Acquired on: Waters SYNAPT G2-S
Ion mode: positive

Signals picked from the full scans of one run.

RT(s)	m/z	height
446	628.245	1.2e3
446	249.146	1.1e3
446	577.235	9.3e2
451	258.597	1.6e3
451	373.197	1.5e3
451	191.142	1.4e3
451	237.147	1.3e3
451	229.158	1.3e3
451	413.338	1.3e3
451	219.137	1.1e3
451	163.148	9.5e2
451	189.127	9.4e2
451	359.183	9.3e2
451	112.967	8.4e2
451	562.188	7.7e2
451	231.137	7.5e2
454	453.332	1.2e3
454	507.267	8.9e2
459	467.307	1.4e3
459	471.341	1.4e3
459	395.294	1.1e3
459	542.248	8.5e2
463	350.253	1.4e3
463	523.299	1.2e3
463	537.277	1.1e3
463	125.986	6.4e2
466	277.177	1.4e3
466	375.176	1.3e3
466	140.993	1.3e3
466	179.064	1.1e3
466	834.586	1.0e3
466	143.981	7.8e2
466	217.884	6.2e2
471	411.287	1.4e3
471	100.510	1.2e3
471	102.954	1.2e3
471	243.883	1.2e3
471	441.330	1.2e3
471	627.530	1.1e3
471	285.183	1.1e3
471	291.192	9.0e2
471	143.959	8.4e2
471	241.885	6.0e2
475	335.219	1.4e3
475	479.298	1.1e3
475	235.168	7.6e2
475	410.759	6.8e2
480	215.889	1.4e3
480	493.292	1.1e3
480	241.882	8.2e2
483	165.048	1.1e3
483	619.281	1.1e3
483	770.554	9.4e2
488	665.263	1.4e3
488	399.176	1.3e3
488	293.172	1.2e3
488	339.114	9.5e2
488	347.219	8.2e2
492	275.199	9.0e2
492	171.100	8.5e2
492	363.249	8.0e2
492	575.501	6.4e2
492	149.097	6.0e2
496	123.117	1.0e3
496	621.331	8.7e2
496	436.344	7.5e2
496	667.283	6.9e2
496	144.982	6.4e2
501	331.188	1.5e3
501	293.209	1.2e3
501	345.203	1.2e3
501	185.114	9.1e2
501	812.513	8.9e2
501	351.213	7.4e2
501	191.179	6.0e2
504	383.329	1.3e3
504	482.291	1.1e3
518	215.125	7.9e2
522	109.101	1.4e3
522	582.306	1.1e3
531	787.506	1.5e3
539	243.883	1.2e3
556	531.258	1.5e3
561	808.478	1.3e3
561	714.503	1.3e3
561	399.343	1.2e3
564	703.569	1.6e3
564	520.338	1.5e3
564	811.523	1.4e3
564	575.500	1.4e3
564	796.577	1.3e3
564	799.666	1.0e3
569	782.683	1.4e3
578	137.046	9.8e2
582	750.503	1.2e3
582	360.243	1.1e3
582	301.074	1.1e3
582	136.021	1.1e3
582	236.168	1.0e3
590	311.125	1.3e3
